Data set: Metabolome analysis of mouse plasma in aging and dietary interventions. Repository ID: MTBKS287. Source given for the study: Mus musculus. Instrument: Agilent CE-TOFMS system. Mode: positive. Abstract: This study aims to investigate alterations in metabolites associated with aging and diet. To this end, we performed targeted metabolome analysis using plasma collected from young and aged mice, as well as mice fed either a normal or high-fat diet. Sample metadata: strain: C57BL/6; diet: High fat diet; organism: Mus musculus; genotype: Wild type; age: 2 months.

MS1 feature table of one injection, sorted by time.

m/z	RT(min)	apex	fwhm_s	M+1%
67.162	7.35	4.1e3	11	-
182.038	7.36	2.8e3	7	-
66.206	7.37	9.5e3	5	-
66.352	7.37	6.5e3	8	-
67.219	7.37	2.9e3	4	-
68.020	7.38	4.1e3	47	-
66.888	7.38	3.5e3	6	-
182.033	7.39	3.0e3	15	-
165.014	7.39	2.7e3	32	-
93.092	7.40	5.3e3	37	-
67.191	7.40	3.0e3	6	-
67.276	7.40	2.8e3	4	-
93.050	7.49	4.6e3	12	-
66.653	7.49	4.3e3	7	-
182.038	7.50	2.6e3	12	-
66.160	7.52	1.3e4	9	-
67.200	7.53	3.0e3	8	-
93.054	7.57	4.9e3	7	-
83.149	7.57	2.4e3	10	-
116.996	7.58	4.7e3	9	-
162.991	7.58	3.5e3	5	-
203.078	7.58	3.1e3	64	-
67.261	7.58	2.8e3	7	-
201.112	7.58	2.3e3	5	-
68.016	7.59	4.2e3	11	-
68.020	7.60	3.9e3	13	-
107.072	7.62	3.8e3	69	-
355.287	7.63	5.3e3	4	-
297.245	7.63	3.0e3	63	-
129.029	7.64	1.0e4	9	-
385.297	7.67	2.3e3	5	-
97.172	7.68	3.6e3	15	-
152.130	7.69	3.3e3	69	-
66.230	7.72	7.9e3	7	-
288.254	7.72	6.1e3	93	-
51.106	7.73	2.4e3	13	-
66.366	7.74	6.3e3	7	-
101.009	7.74	2.9e3	7	-
65.874	7.75	1.1e4	7	-
66.549	7.75	5.0e3	7	-
66.615	7.75	4.4e3	7	-
162.995	7.75	3.5e3	23	-
129.033	7.76	1.0e4	6	-
135.028	7.76	3.0e3	9	-
165.014	7.76	2.7e3	15	-
66.211	7.77	8.5e3	5	-
105.007	7.78	3.5e3	5	-
138.997	7.78	3.0e3	4	-
195.019	7.79	9.6e3	3	-
120.999	7.79	6.8e3	4	-
130.966	7.79	5.8e3	2	-
93.050	7.79	4.7e3	4	-
237.070	7.79	4.7e3	5	-
179.029	7.79	4.4e3	92	-
107.021	7.79	3.0e3	2	-
88.990	7.79	2.6e3	3	-
426.219	7.82	2.4e3	9	-
91.982	7.85	4.9e3	13	-
52.999	7.85	2.7e3	9	-
227.957	7.88	5.0e3	17	-
804.845	7.88	3.6e3	11	-
501.376	7.88	2.6e3	134	34
553.896	7.88	2.3e3	15	-
608.876	7.89	6.4e3	21	-
253.215	7.89	4.4e3	37	-
531.391	7.89	2.8e3	88	-
325.271	7.90	7.3e3	45	-
297.239	7.90	5.1e3	5	-
431.917	7.90	3.0e3	14	-
644.012	7.92	1.1e4	32	-
113.023	7.92	3.1e3	19	-
587.887	7.92	2.5e3	15	-
444.339	7.92	2.3e3	84	-
540.895	7.96	4.5e3	21	-
472.904	7.96	3.4e3	21	-
443.335	7.97	6.2e3	35	-
64.977	7.97	2.8e3	4	-
621.881	7.97	2.6e3	13	-
355.281	7.98	9.3e3	151	-
66.207	7.98	5.1e3	7	-
487.360	7.98	4.6e3	7	-
676.867	7.98	3.7e3	19	-
159.971	7.98	3.3e3	15	-
385.291	7.99	3.6e3	16	-
429.319	7.99	2.8e3	55	27
225.074	7.99	2.7e3	33	-
267.228	8.00	5.9e3	21	-
93.057	8.00	2.6e3	4	-
413.323	8.03	5.5e3	27	-
91.111	8.03	4.4e3	7	-
55.211	8.03	2.4e3	3	-
153.028	8.04	2.5e3	6	-
425.219	8.05	1.3e4	72	-
457.352	8.05	4.1e3	1770	-
336.931	8.05	2.9e3	26	-
93.054	8.07	2.5e3	3	-
101.020	8.08	3.6e3	28	-
66.766	8.10	2.7e3	9	-
66.784	8.12	2.9e3	6	-
281.248	8.14	4.1e3	36	26
